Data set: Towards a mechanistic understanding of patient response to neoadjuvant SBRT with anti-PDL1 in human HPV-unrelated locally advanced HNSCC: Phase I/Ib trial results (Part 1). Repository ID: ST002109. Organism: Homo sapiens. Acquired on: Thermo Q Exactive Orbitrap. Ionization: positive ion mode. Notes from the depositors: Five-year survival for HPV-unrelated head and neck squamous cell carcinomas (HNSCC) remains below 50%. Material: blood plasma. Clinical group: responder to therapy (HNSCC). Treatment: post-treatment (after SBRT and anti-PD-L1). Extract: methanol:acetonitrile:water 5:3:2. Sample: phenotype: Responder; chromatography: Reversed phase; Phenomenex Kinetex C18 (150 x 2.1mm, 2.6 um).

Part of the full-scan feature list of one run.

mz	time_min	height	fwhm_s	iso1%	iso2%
224.062	0.90	1.3e5	67	-	-
177.087	0.90	5.5e4	12	-	-
169.122	0.90	5.3e4	63	-	-
208.368	0.90	5.2e4	5	-	-
211.773	0.90	5.0e4	2	-	-
125.060	0.90	4.4e4	61	-	-
172.206	0.90	3.7e4	4	-	-
423.007	0.91	3.0e5	12	-	-
151.096	0.91	2.7e5	59	-	-
555.176	0.91	2.2e5	55	-	-
99.056	0.91	1.3e5	60	-	-
149.045	0.91	1.3e5	56	-	-
87.045	0.91	9.9e4	52	-	-
305.967	0.91	8.1e4	6	-	-
137.096	0.91	4.8e4	19	-	-
268.978	0.91	4.3e4	26	-	-
195.138	0.91	4.1e4	58	-	-
136.507	0.91	4.0e4	5	-	-
684.202	0.91	4.0e4	23	-	-
536.164	0.91	3.9e4	51	-	-
149.071	0.91	3.9e4	30	-	-
138.066	0.91	3.9e4	3	-	-
109.065	0.91	3.6e4	5	-	-
97.065	0.91	3.2e4	4	-	-
105.091	0.91	3.0e4	1	-	-
204.019	0.91	1.3e5	7	-	-
189.005	0.91	1.2e5	5	-	-
111.056	0.91	1.2e5	68	-	-
428.977	0.91	1.0e5	6	-	-
125.082	0.91	6.6e4	8	-	-
98.072	0.91	5.9e4	39	-	-
240.987	0.91	4.5e4	12	-	-
165.091	0.91	2.9e4	2	-	-
166.026	0.92	1.9e5	6	-	-
557.173	0.92	6.2e4	14	-	-
704.211	0.92	5.1e4	20	-	-
332.206	0.92	4.9e4	14	-	-
85.040	0.92	3.4e4	54	-	-
594.157	0.92	3.3e4	13	-	-
237.221	0.92	3.0e4	5	-	-
180.102	0.92	2.9e4	21	-	-
359.028	0.92	2.8e4	5	-	-
263.149	0.92	2.7e4	2	-	-
463.130	0.92	3.2e5	27	-	-
287.980	0.92	3.1e5	9	-	-
262.997	0.92	2.0e5	8	-	-
355.069	0.92	1.8e5	67	-	-
429.025	0.92	1.7e5	6	16	-
702.212	0.92	9.9e4	11	-	-
390.111	0.92	9.9e4	13	-	-
298.081	0.92	8.5e4	12	-	-
687.865	0.92	6.8e4	5	-	-
269.211	0.92	5.5e4	46	-	-
167.070	0.92	5.0e4	60	-	-
235.133	0.92	4.3e4	51	-	-
80.026	0.92	3.4e4	3	-	-
255.009	0.92	3.3e4	5	-	-
174.112	0.92	3.0e4	4	-	-
224.128	0.92	2.6e4	5	-	-
460.961	0.93	3.4e4	3	-	-
184.097	0.93	3.4e4	8	-	-
637.017	0.93	3.1e4	3	-	-
130.123	0.93	3.0e4	6	-	-
539.146	0.93	2.7e4	3	-	-
145.513	0.94	1.1e5	6	-	-
154.518	0.94	1.1e5	6	-	-
424.011	0.94	4.7e4	7	-	-
195.102	0.94	4.4e4	48	-	-
269.088	0.94	3.7e4	9	-	-
157.020	0.95	2.2e5	7	-	-
464.131	0.95	1.2e5	62	-	-
281.008	0.95	7.8e4	8	-	-
173.117	0.95	4.9e4	52	-	-
256.030	0.95	4.6e4	9	-	-
164.070	0.95	2.5e4	5	-	-
289.980	0.95	4.8e4	10	-	-
177.534	0.95	4.7e4	7	-	-
281.922	0.95	4.2e4	10	-	-
319.024	0.95	4.1e4	4	-	-
584.205	0.95	3.9e4	14	-	-
183.101	0.95	3.5e4	9	-	-
288.983	0.95	3.5e4	5	-	-
248.991	0.95	3.5e4	6	-	-
121.040	0.95	2.9e4	9	-	-
236.998	0.96	3.6e5	11	6	-
508.188	0.96	1.4e5	21	48	-
272.007	0.96	1.3e5	9	-	-
434.169	0.96	1.2e5	14	31	-
235.003	0.96	9.5e4	10	-	-
261.009	0.96	6.2e4	8	-	-
313.034	0.96	4.8e4	6	-	-
360.150	0.96	4.8e4	7	-	-
168.013	0.96	4.4e4	8	-	-
150.077	0.96	2.8e4	3	-	-
188.128	0.96	2.5e4	8	-	-
182.058	0.96	2.5e4	6	-	-
227.164	0.96	2.4e4	8	-	-
276.986	0.97	1.0e5	8	-	-
69.046	0.97	1.0e5	35	-	-
226.084	0.97	5.3e4	9	-	-
264.180	0.97	5.2e4	25	-	-
332.977	0.97	4.5e4	13	-	-
244.154	0.97	4.0e4	13	-	-
318.013	0.97	3.5e4	5	-	-
130.159	0.97	3.2e4	2	-	-
109.076	0.97	3.2e4	21	-	-
347.977	0.97	3.1e4	5	-	-
269.107	0.97	2.4e4	4	-	-
333.012	0.97	2.7e4	3	-	-
828.785	0.98	2.5e5	10	19	-
181.026	0.98	8.8e4	12	-	-
262.038	0.98	2.8e4	3	-	-
307.024	0.99	3.5e4	11	-	-
159.065	0.99	3.2e4	4	-	-
73.029	0.99	2.5e4	4	-	-
107.086	0.99	2.6e4	8	-	-
167.081	1.00	2.7e4	7	-	-
127.075	1.00	5.1e4	3	-	-
85.077	1.02	1.9e5	38	-	-
153.066	1.02	1.7e5	12	-	-
218.138	1.02	8.3e4	10	-	-
335.977	1.02	4.0e4	9	-	-
315.079	1.02	3.3e4	11	-	-
171.076	1.02	2.6e4	32	-	-
174.128	1.02	2.5e4	12	-	-
196.097	1.02	2.4e4	2	-	-
201.148	1.02	2.3e4	2	-	-
116.053	1.02	7.0e4	15	-	-
73.533	1.02	6.5e4	17	-	-
83.537	1.02	3.4e4	5	-	-
187.133	1.02	2.8e4	8	-	-
213.148	1.02	2.4e4	3	-	-
80.025	1.02	2.3e4	22	-	-
185.081	1.03	2.3e4	7	-	-
81.521	1.04	2.0e5	40	-	-
176.013	1.04	1.5e5	36	-	-
172.956	1.04	1.1e5	27	-	-
102.536	1.04	9.0e4	5	-	-
153.998	1.04	8.3e4	21	-	-
100.113	1.04	5.8e4	26	-	-
109.023	1.04	4.3e4	15	-	-
168.123	1.04	4.3e4	18	-	-
196.154	1.04	4.3e4	21	-	-
201.037	1.04	3.6e4	3	-	-
139.086	1.04	3.2e4	33	-	-
149.940	1.04	3.2e4	26	-	-
675.830	1.04	3.2e4	10	-	-
124.059	1.04	3.0e4	23	-	-
112.062	1.04	2.6e4	3	-	-
241.179	1.04	2.4e4	11	-	-
94.546	1.04	4.7e4	22	-	-
83.038	1.04	3.0e4	10	-	-
109.029	1.05	2.6e4	5	-	-
73.029	1.06	2.3e4	7	-	-
98.513	1.06	3.4e5	43	-	-
143.040	1.06	3.2e5	30	-	-
122.547	1.06	1.3e5	17	-	-
229.032	1.06	1.1e5	6	-	-
172.977	1.06	7.7e4	31	-	-
207.050	1.06	6.9e4	5	-	-
99.513	1.06	6.5e4	34	-	-
184.985	1.06	6.2e4	38	-	-
161.044	1.06	5.4e4	6	-	-
322.077	1.06	4.2e4	7	-	-
100.033	1.06	3.3e4	38	-	-
184.097	1.06	2.7e4	22	-	-
82.538	1.07	2.2e5	38	-	-
224.076	1.07	1.1e5	6	-	-
351.120	1.07	1.0e5	25	-	-
189.039	1.07	4.5e4	8	-	-
160.076	1.07	3.9e4	8	-	-
185.023	1.07	3.8e4	33	-	-
107.071	1.07	3.5e4	36	-	-
780.859	1.07	3.0e4	9	-	-
185.983	1.07	2.9e4	7	-	-
99.014	1.07	2.8e4	7	-	-
150.077	1.07	2.7e4	3	-	-
104.031	1.07	2.7e4	3	-	-
157.083	1.07	2.6e4	3	-	-
111.519	1.08	4.6e4	28	-	-
94.547	1.08	3.8e4	23	-	-
100.012	1.08	2.7e4	4	-	-
200.092	1.10	2.9e4	7	-	-
112.018	1.10	7.8e4	26	-	-
91.028	1.10	4.8e4	42	-	-
110.522	1.10	4.5e4	45	-	-
122.071	1.10	4.1e4	62	-	-
150.055	1.10	2.0e4	2	-	-
174.034	1.11	3.7e4	21	-	-
110.009	1.11	3.7e4	32	-	-
357.066	1.11	3.1e4	18	-	-
185.081	1.11	2.6e4	3	-	-
221.117	1.11	2.3e4	2	-	-
115.095	1.11	2.2e4	3	-	-
850.766	1.11	2.1e4	4	-	-
171.034	1.11	1.0e5	30	-	-
656.226	1.11	6.0e4	31	60	-
178.991	1.11	5.1e4	21	-	-
368.127	1.11	3.7e4	17	-	-
595.135	1.11	2.8e4	2	-	-
359.028	1.11	2.5e4	9	-	-
181.026	1.11	2.1e4	3	-	-
188.128	1.11	2.1e4	2	-	-
155.975	1.12	2.6e4	5	-	-
163.112	1.12	2.3e4	2	-	-
112.062	1.12	2.1e4	4	-	-
179.107	1.13	2.3e4	6	-	-
215.164	1.14	2.6e4	2	-	-
70.030	1.15	4.8e4	11	-	-
97.515	1.16	2.3e4	2	-	-
169.097	1.17	2.6e4	3	-	-
167.047	1.17	3.6e4	24	-	-
227.164	1.17	2.5e4	5	-	-
141.983	1.17	2.3e4	7	-	-
89.507	1.18	9.6e4	6	-	-
128.019	1.18	9.4e4	37	-	-
135.003	1.18	6.1e4	24	-	-
84.960	1.18	4.9e4	27	-	-
111.092	1.18	4.7e4	43	-	-
131.070	1.18	3.9e4	37	-	-
100.510	1.18	3.2e4	4	-	-
94.066	1.18	3.1e4	10	-	-
144.138	1.18	3.1e4	44	-	-
188.092	1.18	2.6e4	3	-	-
162.007	1.18	2.6e4	7	-	-
125.003	1.18	2.6e4	5	-	-
281.008	1.18	2.4e4	2	-	-
97.065	1.18	2.4e4	4	-	-
115.070	1.19	2.0e4	5	-	-
159.969	1.20	1.5e5	37	-	-
145.035	1.20	1.3e5	38	-	-
195.993	1.20	7.3e4	28	-	-
223.988	1.20	7.1e4	33	-	-
199.029	1.20	6.9e4	32	-	-
100.025	1.20	6.3e4	34	-	-
140.071	1.20	6.1e4	27	-	-
209.092	1.20	6.1e4	22	-	-
217.105	1.20	4.6e4	10	-	-
118.065	1.20	3.9e4	37	-	-
162.998	1.20	3.3e4	34	-	-
153.033	1.20	3.1e4	26	-	-
174.953	1.20	3.0e4	19	-	-
162.112	1.20	2.9e4	6	-	-
153.054	1.20	2.6e4	8	-	-
148.097	1.20	2.2e4	4	-	-
120.024	1.20	2.5e5	37	-	-
143.997	1.20	2.4e5	35	-	-
151.035	1.20	2.2e5	30	-	-
123.041	1.20	1.7e5	30	-	-
131.974	1.20	1.3e5	37	-	-
97.992	1.20	9.1e4	30	-	-
139.018	1.20	8.9e4	16	-	-
221.060	1.20	7.3e4	19	-	-
173.030	1.20	5.5e4	22	-	-
167.998	1.20	5.1e4	31	-	-
156.042	1.20	5.0e4	7	-	-
155.070	1.20	4.9e4	63	-	-
240.180	1.20	4.8e4	24	-	-
241.104	1.20	4.3e4	37	-	-
202.029	1.20	3.2e4	19	-	-
105.061	1.20	3.2e4	5	-	-
90.977	1.20	3.2e4	3	-	-
75.101	1.20	3.0e4	26	-	-
186.981	1.20	3.0e4	14	-	-
208.039	1.20	2.9e4	8	-	-
111.969	1.20	2.9e4	26	-	-
129.074	1.20	2.8e4	3	-	-
215.164	1.20	2.4e4	5	-	-
143.081	1.20	2.1e4	6	-	-
115.964	1.22	5.6e4	45	-	-
83.537	1.22	3.9e4	31	-	-
116.002	1.22	3.2e4	32	-	-
120.981	1.22	2.7e4	10	-	-
125.986	1.22	3.7e5	30	-	-
130.008	1.22	2.4e5	37	-	-
141.959	1.22	1.9e5	39	-	-
582.207	1.22	1.3e5	15	51	-
346.009	1.22	1.2e5	33	-	-
230.070	1.22	1.0e5	8	-	-
200.972	1.22	1.0e5	38	-	-
533.938	1.22	9.3e4	23	-	-
324.217	1.22	8.4e4	23	-	-
150.014	1.22	6.8e4	34	-	-
139.988	1.22	6.4e4	26	-	-
126.972	1.22	5.5e4	37	-	-
133.562	1.22	4.6e4	19	-	-
85.065	1.22	4.6e4	52	-	-
141.051	1.22	4.4e4	31	-	-
102.971	1.22	4.2e4	37	-	-
350.029	1.22	3.3e4	11	-	-
115.087	1.22	3.0e4	22	-	-
195.061	1.22	2.8e4	7	-	-
168.102	1.22	2.8e4	4	-	-
213.148	1.22	2.7e4	14	-	-
658.224	1.22	2.7e4	3	-	-
780.858	1.22	2.3e4	2	-	-
148.018	1.23	2.0e5	34	-	-
173.078	1.23	8.5e4	26	-	-
189.043	1.23	7.4e4	18	-	-
821.886	1.23	4.6e4	16	-	-
144.982	1.23	3.9e4	34	-	-
193.065	1.23	3.4e4	18	-	-
342.014	1.23	3.4e4	11	-	-
214.092	1.23	3.3e4	9	-	-
510.185	1.23	3.2e4	10	-	-
185.983	1.23	2.9e4	7	-	-
128.062	1.23	2.6e4	27	-	-
167.081	1.23	2.6e4	5	-	-
152.995	1.23	2.5e4	5	-	-
173.066	1.23	2.2e4	5	-	-
159.101	1.23	2.2e4	6	-	-
172.169	1.23	2.0e4	6	-	-
138.066	1.24	2.8e4	27	-	-
192.065	1.24	2.2e4	4	-	-
73.029	1.25	2.5e4	5	-	-
179.107	1.25	2.3e4	6	-	-
109.065	1.25	2.4e4	3	-	-
109.023	1.25	2.3e4	2	-	-
107.086	1.27	2.5e4	27	-	-
95.044	1.28	6.7e4	30	-	-
126.103	1.28	5.6e4	40	-	-
103.087	1.28	2.9e4	2	-	-
83.038	1.28	2.9e4	14	-	-
67.055	1.28	2.5e4	9	-	-
125.003	1.28	2.4e4	6	-	-
188.128	1.28	2.1e4	3	-	-
122.019	1.29	5.5e4	36	-	-
101.035	1.29	3.1e4	24	-	-
133.101	1.29	2.4e4	6	-	-
180.086	1.29	2.1e4	3	-	-
510.862	1.29	3.9e4	23	-	-
163.075	1.29	1.9e4	6	-	-
667.176	1.30	3.4e4	19	-	-
263.149	1.31	2.9e4	24	-	-
186.112	1.31	2.2e4	6	-	-
162.112	1.31	1.7e4	3	-	-
779.855	1.32	1.3e5	26	28	-
131.049	1.32	3.3e4	18	-	-
207.054	1.32	5.2e4	18	-	-
111.081	1.32	3.6e4	48	-	-
150.027	1.32	3.5e4	46	-	-
199.133	1.32	3.0e4	22	-	-
185.983	1.32	2.7e4	9	-	-
173.066	1.32	2.5e4	3	-	-
269.107	1.32	2.5e4	16	-	-
179.091	1.32	2.3e4	5	-	-
368.127	1.32	2.3e4	4	-	-
687.864	1.32	2.2e4	3	-	-
205.016	1.33	3.7e4	17	-	-
167.081	1.33	2.8e4	5	-	-
73.029	1.33	2.5e4	3	-	-
129.091	1.33	2.4e4	18	-	-
115.070	1.33	2.1e4	5	-	-
88.024	1.34	2.1e5	37	-	-
70.013	1.34	1.0e5	46	-	-
157.122	1.34	4.5e4	62	-	-
70.074	1.34	4.0e4	19	-	-
109.029	1.34	3.0e4	16	-	-
177.087	1.34	2.8e4	12	-	-
174.128	1.34	2.6e4	9	-	-
137.071	1.34	2.5e4	3	-	-
120.981	1.34	2.5e4	2	-	-
181.026	1.34	2.4e4	6	-	-
186.981	1.34	2.1e4	7	-	-
163.112	1.34	2.1e4	7	-	-
79.019	1.34	2.3e5	38	-	-
171.138	1.34	3.7e4	48	-	-
100.510	1.34	2.9e4	11	-	-
130.123	1.35	2.6e4	5	-	-
227.022	1.35	2.3e4	6	-	-
331.284	1.36	3.0e4	13	-	-
653.734	1.36	2.8e4	3	-	-
174.112	1.36	3.1e4	31	-	-
109.065	1.36	2.8e4	11	-	-
466.128	1.36	2.6e4	5	-	-
153.054	1.36	2.4e4	6	-	-
241.074	1.36	2.0e4	2	-	-
110.547	1.37	3.8e4	13	-	-
196.154	1.37	2.5e4	4	-	-
155.974	1.37	2.4e4	10	-	-
119.086	1.37	2.3e4	3	-	-
174.953	1.37	2.2e4	2	-	-
657.225	1.37	2.9e4	4	-	-
200.092	1.37	2.7e4	11	-	-
215.164	1.37	2.4e4	6	-	-
185.128	1.37	2.3e4	8	-	-
97.029	1.38	4.9e4	53	-	-
201.148	1.38	3.2e4	6	-	-
97.040	1.39	3.8e4	42	-	-
164.070	1.39	2.7e4	19	-	-
594.157	1.39	2.7e4	19	-	-
241.179	1.39	2.6e4	7	-	-
128.107	1.39	1.3e5	25	-	-
122.055	1.39	6.9e4	21	-	-
227.164	1.39	2.7e4	11	-	-
539.145	1.39	2.6e4	9	-	-
150.091	1.39	2.4e4	4	-	-
162.007	1.39	2.3e4	9	-	-
266.138	1.39	2.3e4	8	-	-
152.995	1.39	2.2e4	3	-	-
